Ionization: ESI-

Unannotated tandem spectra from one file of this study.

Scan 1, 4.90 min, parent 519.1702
501.1768 (100.00); 502.1801 (29.39); 503.1823 (5.85); 519.1702 (9.92)

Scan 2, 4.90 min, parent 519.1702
61.9885 (100.00)

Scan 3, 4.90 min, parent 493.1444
54.7946 (4.39); 202.0788 (16.35); 493.1459 (100.00)

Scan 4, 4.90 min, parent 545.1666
60.9931 (5.56); 88.9881 (100.00); 89.0244 (16.42); 202.0788 (9.55)

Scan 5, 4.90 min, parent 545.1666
88.9881 (100.00); 89.0245 (28.83); 202.0788 (13.13)

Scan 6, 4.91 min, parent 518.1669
61.9885 (100.00)

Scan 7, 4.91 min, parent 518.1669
61.9885 (100.00); 202.0788 (9.68); 518.1689 (4.68)

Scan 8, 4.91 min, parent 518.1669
61.9884 (100.00); 202.0788 (7.43)

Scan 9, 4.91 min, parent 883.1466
406.9610 (16.15); 426.9676 (100.00)

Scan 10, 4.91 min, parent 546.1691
545.1667 (100.00); 546.1700 (35.82)

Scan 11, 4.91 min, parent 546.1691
88.9883 (53.52); 89.0247 (17.66); 202.0512 (11.05); 202.0788 (13.24); 352.1198 (18.26); 477.0927 (24.45); 546.1635 (100.00)

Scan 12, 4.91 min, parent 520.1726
61.9884 (100.00); 63.9926 (11.47); 202.0788 (5.53)

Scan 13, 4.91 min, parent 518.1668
61.9885 (100.00)

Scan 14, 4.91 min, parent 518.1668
61.9884 (100.00); 202.0788 (12.82)

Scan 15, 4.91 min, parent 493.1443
455.1711 (20.29); 456.1735 (5.81); 491.1479 (100.00); 493.1443 (33.15)

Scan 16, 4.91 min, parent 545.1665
60.9932 (15.21); 88.9881 (100.00); 89.0245 (49.27); 202.0788 (14.70)

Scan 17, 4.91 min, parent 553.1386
96.9601 (100.00); 202.0788 (5.54)

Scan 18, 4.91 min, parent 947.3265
491.1474 (100.00)

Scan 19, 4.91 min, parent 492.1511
202.0788 (100.00); 492.1523 (82.37)

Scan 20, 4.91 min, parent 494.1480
491.1479 (100.00); 492.1511 (30.44); 494.1480 (8.67)

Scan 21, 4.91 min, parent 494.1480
202.0788 (100.00); 494.1480 (61.87)

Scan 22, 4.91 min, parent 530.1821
530.1821 (100.00)

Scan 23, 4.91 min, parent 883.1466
386.9551 (6.05); 406.9615 (25.85); 426.9681 (100.00)

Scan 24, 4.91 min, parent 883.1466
406.9623 (22.95); 426.9681 (100.00)

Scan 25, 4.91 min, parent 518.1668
61.9886 (100.00)

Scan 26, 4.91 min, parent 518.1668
61.9885 (100.00); 202.0788 (11.68)

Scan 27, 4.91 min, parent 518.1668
61.9885 (100.00); 202.0788 (7.92)

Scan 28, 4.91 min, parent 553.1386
96.9602 (100.00); 202.0788 (7.74)

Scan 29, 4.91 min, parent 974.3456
202.0788 (80.71); 518.1680 (100.00)

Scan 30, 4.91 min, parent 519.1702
61.9884 (100.00)

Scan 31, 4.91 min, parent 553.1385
96.9602 (100.00); 202.0788 (7.47)

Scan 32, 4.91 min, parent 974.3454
202.0788 (55.18); 518.1677 (100.00)

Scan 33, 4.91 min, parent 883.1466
406.9612 (15.60); 426.9678 (100.00)

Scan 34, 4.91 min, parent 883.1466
202.0788 (6.49); 406.9615 (15.69); 426.9677 (100.00)

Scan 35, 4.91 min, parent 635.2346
426.9677 (11.11); 491.1479 (5.38); 501.1768 (100.00); 502.1801 (28.49); 503.1824 (6.02); 518.1669 (30.64); 519.1702 (8.78)

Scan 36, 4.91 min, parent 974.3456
202.0788 (100.00); 518.1673 (86.33)

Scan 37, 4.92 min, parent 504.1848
202.0788 (65.09); 458.1798 (100.00)

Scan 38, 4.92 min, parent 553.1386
96.9602 (100.00); 202.0788 (8.53)

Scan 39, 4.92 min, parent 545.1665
60.9932 (5.22); 88.9881 (100.00); 89.0244 (19.01); 202.0788 (11.10)

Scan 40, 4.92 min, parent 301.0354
301.0354 (100.00)

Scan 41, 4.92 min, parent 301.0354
202.0788 (4.95); 301.0358 (100.00)

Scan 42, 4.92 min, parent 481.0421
481.0421 (100.00)

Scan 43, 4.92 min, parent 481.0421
324.0465 (13.02); 481.0424 (100.00)

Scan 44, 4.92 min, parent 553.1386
426.9677 (20.04); 501.1768 (100.00); 502.1801 (29.39); 503.1823 (5.85); 518.1669 (36.62); 519.1702 (9.92)

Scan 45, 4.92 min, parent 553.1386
96.9603 (100.00); 202.0788 (8.35)

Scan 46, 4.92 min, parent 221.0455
221.0455 (100.00)

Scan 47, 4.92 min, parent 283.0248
283.0248 (100.00)

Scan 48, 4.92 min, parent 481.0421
324.0465 (14.93); 481.0424 (100.00)

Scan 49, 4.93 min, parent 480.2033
480.2025 (100.00)

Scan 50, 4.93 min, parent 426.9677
426.9677 (100.00)

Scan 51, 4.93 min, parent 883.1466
406.9612 (15.65); 426.9678 (100.00)

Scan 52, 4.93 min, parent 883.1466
202.0788 (4.33); 406.9615 (16.44); 426.9680 (100.00)

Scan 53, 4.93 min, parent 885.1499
426.9677 (100.00); 427.9708 (9.98); 428.9626 (4.17); 883.1466 (71.63); 885.1503 (8.47)

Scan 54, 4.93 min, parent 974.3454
202.0788 (72.66); 518.1667 (100.00)

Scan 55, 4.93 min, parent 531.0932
531.0931 (100.00)

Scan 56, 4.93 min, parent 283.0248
202.0788 (5.42); 283.0251 (100.00)

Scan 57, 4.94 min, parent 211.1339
211.1340 (100.00)

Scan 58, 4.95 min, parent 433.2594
194.0585 (45.14); 433.2597 (100.00)

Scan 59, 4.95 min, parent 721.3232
721.3230 (100.00)

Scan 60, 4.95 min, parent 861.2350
861.2352 (100.00)

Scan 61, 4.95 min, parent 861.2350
406.9615 (17.65); 426.9681 (100.00)

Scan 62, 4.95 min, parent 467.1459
467.1459 (100.00)

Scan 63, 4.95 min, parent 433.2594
433.2594 (100.00)

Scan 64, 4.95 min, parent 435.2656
150.0686 (4.86); 151.0720 (4.25); 194.0584 (17.96); 195.0619 (18.96); 196.0637 (12.24); 202.0788 (7.01); 391.2763 (4.93); 435.2658 (100.00)

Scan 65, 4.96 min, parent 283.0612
283.0612 (100.00)

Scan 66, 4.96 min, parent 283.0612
202.0788 (4.50); 240.0428 (19.04); 283.0608 (100.00)

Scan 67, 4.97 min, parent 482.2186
482.2184 (100.00)

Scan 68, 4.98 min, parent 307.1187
307.1187 (100.00)

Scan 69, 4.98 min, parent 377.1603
377.1604 (100.00)

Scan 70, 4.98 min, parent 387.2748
387.2750 (100.00)

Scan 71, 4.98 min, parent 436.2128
436.2128 (100.00)

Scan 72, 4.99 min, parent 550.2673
550.2673 (100.00)

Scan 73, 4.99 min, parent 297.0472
149.0097 (9.77); 202.0788 (2.58); 264.9846 (9.10); 281.0160 (6.91); 297.0476 (100.00)

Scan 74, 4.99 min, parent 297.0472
297.0472 (100.00)

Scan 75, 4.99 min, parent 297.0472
149.0096 (8.17); 202.0788 (3.66); 264.9844 (7.50); 281.0158 (6.26); 297.0473 (100.00)

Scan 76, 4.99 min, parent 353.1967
353.1967 (100.00)

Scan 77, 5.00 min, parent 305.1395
305.1395 (100.00)

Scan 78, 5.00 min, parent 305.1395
305.1395 (100.00)

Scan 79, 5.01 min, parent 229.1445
229.1445 (100.00)

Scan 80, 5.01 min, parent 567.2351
567.2351 (100.00)

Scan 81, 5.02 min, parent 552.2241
176.0352 (12.60); 202.0788 (7.62); 217.0742 (23.89); 261.0641 (11.58); 262.0719 (28.30); 352.1184 (15.78); 374.1239 (7.57); 439.1633 (38.45); 483.1528 (27.27); 552.2202 (100.00)

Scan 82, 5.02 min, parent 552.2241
552.2239 (100.00)

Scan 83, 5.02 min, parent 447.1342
447.1342 (100.00)

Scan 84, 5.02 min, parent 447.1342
202.0788 (2.65); 447.1345 (100.00)

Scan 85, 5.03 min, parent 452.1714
452.1714 (100.00)

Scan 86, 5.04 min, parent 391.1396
391.1396 (100.00)

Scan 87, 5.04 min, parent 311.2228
311.2228 (100.00)

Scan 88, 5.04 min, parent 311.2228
293.2125 (37.21); 311.2233 (100.00)

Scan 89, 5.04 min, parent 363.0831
363.0832 (100.00)

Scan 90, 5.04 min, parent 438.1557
438.1557 (100.00)

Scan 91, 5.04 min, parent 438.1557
202.0788 (17.48); 366.1344 (21.79); 379.1422 (39.60); 394.1654 (76.76); 438.1519 (100.00)
